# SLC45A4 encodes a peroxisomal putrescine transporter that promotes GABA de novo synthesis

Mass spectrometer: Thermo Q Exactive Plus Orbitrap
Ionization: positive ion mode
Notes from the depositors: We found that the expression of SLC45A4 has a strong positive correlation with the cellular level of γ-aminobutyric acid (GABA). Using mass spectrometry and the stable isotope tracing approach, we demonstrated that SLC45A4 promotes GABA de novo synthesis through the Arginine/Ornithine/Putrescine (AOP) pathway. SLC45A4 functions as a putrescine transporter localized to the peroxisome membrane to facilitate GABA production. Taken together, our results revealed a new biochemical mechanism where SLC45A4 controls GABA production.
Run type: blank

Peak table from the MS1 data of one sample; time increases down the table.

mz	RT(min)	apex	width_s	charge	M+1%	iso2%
216.128	0.85	4.8e4	66	-	-	-
162.005	0.85	2.8e4	4	-	-	-
167.055	0.86	3.2e4	4	-	-	-
141.138	0.86	2.7e4	7	-	-	-
205.998	0.86	3.8e4	32	-	-	-
138.091	0.86	2.9e4	7	-	-	-
181.133	0.87	2.8e4	5	-	-	-
505.947	0.87	4.9e4	72	-	-	-
195.031	0.87	3.3e4	9	-	-	-
172.112	0.87	2.9e4	8	-	-	-
158.117	0.87	2.4e4	2	-	-	-
286.948	0.88	4.4e4	42	-	-	-
215.977	0.88	3.9e4	31	-	-	-
274.273	0.88	3.1e4	12	-	-	-
140.107	0.88	2.2e4	4	-	-	-
127.123	0.89	2.8e4	4	-	-	-
250.177	0.89	5.2e4	58	-	-	-
80.948	0.89	3.2e4	22	-	-	-
186.112	0.89	2.9e4	8	-	-	-
389.214	0.89	2.7e4	7	-	-	-
208.154	0.90	3.3e4	23	-	-	-
466.979	0.90	3.2e4	8	-	-	-
358.011	0.90	2.3e4	2	-	-	-
234.081	0.90	2.2e4	3	-	-	-
133.101	0.90	2.5e4	2	-	-	-
172.169	0.91	2.9e4	7	-	-	-
152.100	0.91	2.8e4	15	-	-	-
186.185	0.92	2.4e4	6	-	-	-
243.083	0.92	2.9e4	16	-	-	-
295.158	0.92	2.7e4	8	-	-	-
238.165	0.92	2.4e4	6	-	-	-
179.128	0.92	2.3e4	3	-	-	-
248.169	0.92	2.3e4	4	-	-	-
172.097	0.93	3.8e4	20	-	-	-
287.220	0.93	3.4e4	51	-	-	-
120.056	0.93	2.4e4	6	-	-	-
316.226	0.93	2.8e4	12	-	-	-
168.052	0.93	2.6e4	3	-	-	-
155.106	0.93	2.5e4	4	-	-	-
180.159	0.94	2.7e4	3	-	-	-
229.068	0.94	2.5e4	2	-	-	-
248.965	0.95	3.1e4	20	-	-	-
107.070	0.95	2.3e4	3	-	-	-
290.943	0.96	2.9e4	16	-	-	-
114.128	0.96	2.5e4	2	-	-	-
136.940	0.96	2.5e4	2	-	-	-
201.073	0.96	2.4e4	2	-	-	-
207.993	0.97	3.8e4	27	-	-	-
111.039	0.97	3.2e4	6	-	-	-
135.080	0.97	2.6e4	5	-	-	-
102.055	0.97	2.5e4	3	-	-	-
312.362	0.97	2.3e4	4	-	-	-
326.934	0.97	3.2e4	15	-	-	-
127.123	0.97	2.5e4	3	-	-	-
179.994	0.98	3.0e4	8	-	-	-
167.055	0.98	2.9e4	13	-	-	-
133.101	0.98	2.8e4	11	-	-	-
149.013	0.98	2.7e4	2	-	-	-
80.050	0.98	2.6e4	7	-	-	-
174.082	0.99	4.4e4	57	-	-	-
387.951	0.99	2.7e4	12	-	-	-
363.227	0.99	2.5e4	2	-	-	-
424.962	0.99	2.5e4	9	-	-	-
200.041	0.99	2.2e4	6	-	-	-
218.107	1.00	4.0e4	11	-	-	-
169.133	1.00	3.2e4	4	-	-	-
268.211	1.00	3.0e4	16	-	-	-
249.205	1.00	2.9e4	9	-	-	-
301.983	1.00	2.8e4	10	-	-	-
188.128	1.00	3.0e4	11	-	-	-
218.154	1.00	2.4e4	4	-	-	-
324.216	1.00	2.4e4	2	-	-	-
140.999	1.02	2.8e4	16	-	-	-
225.195	1.02	2.7e4	6	-	-	-
466.979	1.02	2.6e4	9	-	-	-
141.138	1.02	2.5e4	3	-	-	-
167.106	1.02	3.4e4	28	-	-	-
139.050	1.02	3.1e4	8	-	-	-
114.128	1.02	3.1e4	8	-	-	-
120.056	1.02	2.9e4	7	-	-	-
182.009	1.02	2.8e4	4	-	-	-
267.194	1.02	2.7e4	2	-	-	-
128.118	1.02	2.3e4	3	-	-	-
338.107	1.03	4.3e4	56	-	-	-
117.139	1.03	3.2e4	10	-	-	-
180.159	1.03	3.1e4	4	-	-	-
329.243	1.03	2.9e4	9	-	-	-
309.282	1.03	2.6e4	4	-	-	-
179.128	1.03	2.2e4	2	-	-	-
150.112	1.03	3.2e4	8	-	-	-
296.918	1.04	2.8e4	15	-	-	-
270.001	1.04	4.6e4	52	-	-	-
132.089	1.04	3.2e4	6	-	-	-
181.169	1.04	2.4e4	1	-	-	-
266.174	1.05	3.3e4	18	-	-	-
363.227	1.05	2.5e4	2	-	-	-
271.151	1.05	2.3e4	2	-	-	-
331.002	1.06	4.1e4	57	-	-	-
180.138	1.06	3.4e4	21	-	-	-
247.968	1.06	3.3e4	20	-	-	-
157.133	1.06	3.1e4	8	-	-	-
358.200	1.06	2.8e4	9	-	-	-
142.122	1.06	2.8e4	8	-	-	-
143.081	1.06	2.8e4	8	-	-	-
201.073	1.06	2.8e4	7	-	-	-
288.944	1.06	4.1e4	53	-	-	-
142.006	1.06	3.3e4	18	-	-	-
480.978	1.06	2.4e4	5	-	-	-
364.952	1.07	3.7e4	28	-	-	-
145.097	1.07	3.2e4	14	-	-	-
238.165	1.07	2.8e4	9	-	-	-
292.284	1.07	2.8e4	5	-	-	-
141.138	1.07	2.7e4	5	-	-	-
172.979	1.07	2.7e4	1	-	-	-
229.068	1.07	2.5e4	3	-	-	-
172.133	1.07	3.7e4	60	-	-	-
348.977	1.07	3.0e4	7	-	-	-
202.056	1.07	2.9e4	10	-	-	-
381.934	1.07	2.6e4	5	-	-	-
322.005	1.07	2.4e4	3	-	-	-
393.298	1.08	4.5e4	55	-	-	-
257.135	1.08	3.5e4	36	-	-	-
267.171	1.08	3.2e4	25	-	-	-
140.107	1.08	2.6e4	3	-	-	-
289.292	1.08	2.6e4	2	-	-	-
324.201	1.08	2.4e4	4	-	-	-
270.279	1.09	3.5e4	7	-	-	-
172.169	1.09	3.2e4	7	-	-	-
80.989	1.09	2.9e4	27	-	-	-
80.050	1.09	2.7e4	7	-	-	-
286.248	1.09	2.6e4	6	-	-	-
231.099	1.09	2.4e4	2	-	-	-
165.091	1.09	3.5e4	61	-	-	-
253.923	1.09	2.9e4	10	-	-	-
229.198	1.09	2.9e4	7	-	-	-
215.157	1.09	2.8e4	8	-	-	-
318.900	1.09	2.6e4	3	-	-	-
465.206	1.10	4.2e4	58	-	-	-
135.080	1.10	2.5e4	2	-	-	-
169.133	1.10	2.4e4	4	-	-	-
178.035	1.10	3.1e4	28	-	-	-
274.273	1.10	2.9e4	2	-	-	-
242.961	1.10	2.9e4	21	-	-	-
248.965	1.10	2.9e4	3	-	-	-
344.227	1.10	2.7e4	3	-	-	-
138.091	1.11	3.2e4	9	-	-	-
225.109	1.11	3.0e4	5	-	-	-
89.108	1.11	4.4e4	61	-	-	-
139.050	1.11	2.6e4	2	-	-	-
503.976	1.11	2.5e4	2	-	-	-
82.053	1.11	2.3e4	5	-	-	-
424.962	1.11	2.3e4	4	-	-	-
182.009	1.12	2.9e4	3	-	-	-
329.243	1.12	2.4e4	2	-	-	-
111.039	1.13	2.5e4	4	-	-	-
229.235	1.13	2.8e4	14	-	-	-
362.982	1.14	3.4e4	54	-	-	-
172.112	1.14	3.2e4	8	-	-	-
185.080	1.14	2.6e4	5	-	-	-
306.263	1.14	3.3e4	5	-	-	-
315.177	1.16	3.6e4	41	-	-	-
871.177	1.17	4.3e4	2	-	-	-
952.299	1.17	4.2e4	3	-	-	-
822.480	1.17	4.4e4	2	-	-	-
855.205	1.18	4.3e4	6	-	-	-
760.196	1.18	4.0e4	3	-	-	-
408.937	1.18	3.8e4	18	-	-	-
758.220	1.19	5.1e4	7	-	-	-
965.294	1.19	4.9e4	5	1	88	-
380.997	1.19	3.6e4	35	-	-	-
781.227	1.19	5.0e4	4	-	-	-
636.148	1.19	4.7e4	5	-	-	-
429.088	1.19	3.8e4	2	-	-	-
665.459	1.21	4.0e4	3	-	-	-
447.099	1.21	5.1e4	7	-	-	-
540.123	1.21	5.0e4	2	-	-	-
568.191	1.21	4.7e4	5	-	-	-
200.042	1.22	4.3e4	7	-	-	-
820.256	1.22	3.9e4	1	-	-	-
336.310	1.22	3.4e4	2	-	-	-
710.167	1.22	3.6e4	4	-	-	-
508.990	1.23	3.9e4	52	-	-	-
319.211	1.23	4.1e4	4	-	-	-
373.080	1.24	4.2e4	4	-	-	-
542.965	1.24	3.6e4	4	-	-	-
352.305	1.24	3.8e4	9	-	-	-
232.169	1.25	4.1e4	8	-	-	-
116.986	1.27	4.2e4	5	-	-	-
191.164	1.27	3.9e4	5	-	-	-
299.061	1.27	3.7e4	4	-	-	-
380.253	1.27	3.6e4	10	-	-	-
338.341	1.28	4.6e4	6	-	-	-
368.263	1.28	4.6e4	10	-	-	-
293.195	1.28	4.3e4	7	-	-	-
184.889	1.28	3.7e4	6	-	-	-
184.024	1.28	3.4e4	5	-	-	-
320.896	1.28	4.9e4	28	-	-	-
198.185	1.28	4.4e4	9	-	-	-
261.130	1.28	4.4e4	74	-	-	-
243.178	1.30	4.2e4	8	-	-	-
209.153	1.30	3.3e4	2	-	-	-
278.131	1.30	4.0e4	10	-	-	-
118.065	1.30	3.9e4	5	-	-	-
96.045	1.30	3.7e4	6	-	-	-
166.086	1.30	3.5e4	5	-	-	-
189.052	1.30	3.5e4	4	-	-	-
416.372	1.30	3.4e4	4	-	-	-
324.274	1.31	4.3e4	4	-	-	-
336.310	1.31	3.9e4	6	-	-	-
263.031	1.31	3.6e4	3	-	-	-
251.046	1.31	3.3e4	3	-	-	-
327.349	1.31	4.5e4	9	-	-	-
289.292	1.31	4.1e4	6	-	-	-
122.096	1.31	3.4e4	3	-	-	-
168.102	1.32	3.7e4	6	-	-	-
167.106	1.32	3.0e4	3	-	-	-
165.091	1.33	3.0e4	3	-	-	-
252.180	1.34	3.4e4	5	-	-	-
301.211	1.34	3.1e4	4	-	-	-
238.937	1.34	5.1e4	16	-	-	-
247.153	1.34	4.8e4	4	-	-	-
465.206	1.34	3.8e4	5	-	-	-
157.049	1.35	4.8e4	5	-	-	-
392.906	1.35	3.3e4	4	-	-	-
466.979	1.35	3.0e4	4	-	-	-
241.177	1.35	4.5e4	4	-	-	-
127.112	1.35	4.1e4	2	-	-	-
99.092	1.35	3.7e4	9	-	-	-
194.146	1.35	3.4e4	8	-	-	-
274.273	1.36	3.2e4	2	-	-	-
208.169	1.36	4.3e4	5	-	-	-
197.960	1.36	3.9e4	4	-	-	-
401.206	1.36	3.8e4	3	-	-	-
341.941	1.36	3.6e4	7	-	-	-
273.189	1.37	4.2e4	10	-	-	-
257.135	1.38	3.4e4	4	-	-	-
315.177	1.38	3.4e4	7	-	-	-
526.934	1.38	5.1e4	10	-	-	-
205.993	1.38	5.0e4	8	-	-	-
230.247	1.38	4.8e4	4	-	-	-
364.952	1.39	4.8e4	15	-	-	-
325.143	1.39	3.6e4	5	-	-	-
99.056	1.39	3.3e4	6	-	-	-
274.170	1.39	4.7e4	6	-	-	-
362.927	1.39	4.6e4	11	-	-	-
440.937	1.39	3.8e4	7	-	-	-
133.101	1.39	3.0e4	2	-	-	-
252.188	1.40	5.0e4	10	-	-	-
106.972	1.40	4.7e4	9	-	-	-
225.109	1.40	3.9e4	4	-	-	-
200.128	1.40	3.9e4	17	-	-	-
145.097	1.40	3.2e4	3	-	-	-
213.109	1.40	4.6e4	7	-	-	-
268.211	1.40	4.4e4	5	-	-	-
180.950	1.40	3.6e4	2	-	-	-
239.018	1.41	4.2e4	5	-	-	-
263.031	1.41	4.0e4	10	-	-	-
157.170	1.41	4.4e4	15	-	-	-
300.201	1.42	5.2e4	19	-	-	-
165.112	1.42	4.3e4	10	-	-	-
388.253	1.42	4.1e4	5	-	-	-
432.279	1.42	4.1e4	2	-	-	-
189.052	1.42	3.7e4	5	-	-	-
201.109	1.43	5.2e4	3	-	-	-
354.941	1.43	5.2e4	14	-	-	-
187.094	1.43	5.1e4	3	-	-	-
324.986	1.43	5.1e4	17	-	-	-
348.976	1.43	4.9e4	9	-	-	-
125.107	1.43	4.8e4	3	-	-	-
383.986	1.43	4.7e4	3	-	-	-
182.117	1.43	4.0e4	13	-	-	-
168.102	1.43	3.8e4	3	-	-	-
500.948	1.43	3.8e4	5	-	-	-
213.969	1.43	3.7e4	9	-	-	-
188.999	1.43	3.2e4	2	-	-	-
199.992	1.43	3.2e4	2	-	-	-
115.619	1.43	5.2e4	14	-	-	-
142.134	1.43	5.1e4	11	-	-	-
248.965	1.43	4.6e4	9	-	-	-
145.133	1.43	4.3e4	22	-	-	-
466.979	1.43	3.4e4	3	-	-	-
228.971	1.44	5.1e4	17	-	-	-
678.905	1.44	5.0e4	13	-	-	-
169.133	1.44	4.6e4	6	-	-	-
442.961	1.44	4.4e4	10	-	-	-
341.012	1.44	4.1e4	21	-	-	-
537.982	1.44	4.0e4	11	-	-	-
244.133	1.44	5.3e4	14	-	-	-
223.002	1.44	4.5e4	8	-	-	-
200.946	1.45	5.2e4	16	-	-	-
248.169	1.45	5.0e4	21	-	-	-
195.031	1.45	4.9e4	24	-	-	-
148.172	1.45	4.8e4	10	-	-	-
303.977	1.45	4.1e4	9	-	-	-
356.977	1.45	4.9e4	6	-	-	-
317.958	1.45	4.9e4	19	-	-	-
182.974	1.45	4.4e4	12	-	-	-
358.934	1.45	4.2e4	10	-	-	-
444.984	1.45	3.7e4	3	-	-	-
102.968	1.45	3.6e4	6	-	-	-
187.945	1.45	3.6e4	5	-	-	-
162.005	1.46	5.2e4	23	-	-	-
568.998	1.46	5.2e4	10	-	-	-
166.048	1.46	5.1e4	19	-	-	-
347.958	1.46	3.8e4	3	-	-	-
188.128	1.46	3.4e4	8	-	-	-
474.974	1.46	4.4e4	11	-	-	-
373.966	1.46	4.4e4	11	-	-	-
243.045	1.46	3.9e4	6	-	-	-
168.147	1.46	3.6e4	4	-	-	-
243.053	1.47	5.2e4	14	-	-	-
586.941	1.47	4.2e4	12	-	-	-
331.003	1.47	5.0e4	23	-	-	-
178.994	1.47	4.3e4	16	-	-	-
181.105	1.47	3.4e4	3	-	-	-
197.960	1.47	3.3e4	6	-	-	-
156.102	1.48	4.5e4	24	-	-	-
196.918	1.48	3.8e4	6	-	-	-
392.347	1.48	3.7e4	11	-	-	-
244.931	1.48	3.4e4	2	-	-	-
101.116	1.49	4.7e4	22	-	-	-
348.038	1.49	2.9e4	2	-	-	-
141.138	1.49	4.9e4	28	-	-	-
165.013	1.49	4.4e4	13	-	-	-
101.108	1.49	4.0e4	3	-	-	-
159.999	1.49	3.9e4	9	-	-	-
222.112	1.50	4.0e4	16	-	-	-
398.975	1.50	3.9e4	12	-	-	-
342.975	1.50	3.5e4	10	-	-	-
172.097	1.50	3.3e4	6	-	-	-
143.018	1.50	3.3e4	4	-	-	-
132.065	1.50	3.8e4	34	-	-	-
225.021	1.50	3.4e4	3	-	-	-
325.143	1.50	3.2e4	3	-	-	-
133.086	1.51	3.7e4	4	-	-	-
301.949	1.51	3.1e4	7	-	-	-
143.081	1.51	2.9e4	4	-	-	-
113.071	1.51	4.1e4	37	-	-	-
117.091	1.51	3.6e4	1	-	-	-
189.179	1.51	3.1e4	4	-	-	-
334.985	1.52	4.1e4	9	-	-	-
444.984	1.52	3.6e4	3	-	-	-
97.076	1.52	2.9e4	2	-	-	-
199.949	1.52	5.2e4	21	-	-	-
162.008	1.52	4.0e4	5	-	-	-
201.020	1.52	4.0e4	12	-	-	-
287.220	1.52	3.6e4	38	-	-	-
176.004	1.52	3.6e4	9	-	-	-
168.147	1.52	3.4e4	4	-	-	-
106.972	1.53	3.5e4	7	-	-	-
175.180	1.54	4.9e4	14	-	-	-
102.055	1.54	4.9e4	23	-	-	-
243.178	1.54	4.2e4	33	-	-	-
357.988	1.54	4.1e4	17	-	-	-
556.977	1.54	3.6e4	4	-	-	-
147.991	1.54	3.6e4	7	-	-	-
76.076	1.54	3.0e4	5	-	-	-
206.941	1.55	3.3e4	26	-	-	-
110.060	1.55	2.8e4	2	-	-	-
155.154	1.55	2.8e4	3	-	-	-
185.049	1.56	4.7e4	13	-	-	-
242.046	1.56	4.5e4	14	-	-	-
101.079	1.56	3.0e4	2	-	-	-
389.111	1.56	2.9e4	3	-	-	-
215.223	1.57	4.3e4	16	-	-	-
90.055	1.57	3.8e4	21	-	-	-
152.100	1.57	3.7e4	12	-	-	-
102.034	1.57	3.0e4	2	-	-	-
181.106	1.57	3.0e4	5	-	-	-
191.164	1.57	2.5e4	3	-	-	-
223.173	1.57	4.2e4	37	-	-	-
383.010	1.57	3.7e4	8	-	-	-
91.053	1.57	3.7e4	18	-	-	-
204.053	1.57	3.1e4	4	-	-	-
184.990	1.58	3.6e4	12	-	-	-
94.071	1.58	2.9e4	5	-	-	-
143.018	1.58	2.8e4	4	-	-	-
111.055	1.59	2.6e4	2	-	-	-
213.970	1.59	4.2e4	23	-	-	-
140.985	1.59	3.9e4	23	-	-	-
207.078	1.59	3.7e4	7	-	-	-
163.001	1.59	2.8e4	10	-	-	-
436.965	1.60	4.1e4	12	-	-	-
134.081	1.60	3.9e4	25	-	-	-
384.975	1.60	3.0e4	1	-	-	-
247.968	1.60	5.2e4	47	-	-	-
166.107	1.60	3.7e4	21	-	-	-
182.009	1.60	3.0e4	6	-	-	-
254.996	1.60	2.8e4	4	-	-	-
325.143	1.61	3.7e4	29	-	-	-
97.076	1.61	3.6e4	8	-	-	-
143.035	1.61	3.5e4	4	-	-	-
180.950	1.61	2.8e4	4	-	-	-
162.969	1.61	2.7e4	2	-	-	-
101.079	1.61	2.7e4	4	-	-	-
172.097	1.61	2.5e4	3	-	-	-
138.968	1.61	4.5e4	15	-	-	-
301.949	1.61	2.8e4	4	-	-	-
360.978	1.62	2.9e4	2	-	-	-
182.991	1.63	5.2e4	18	-	-	-
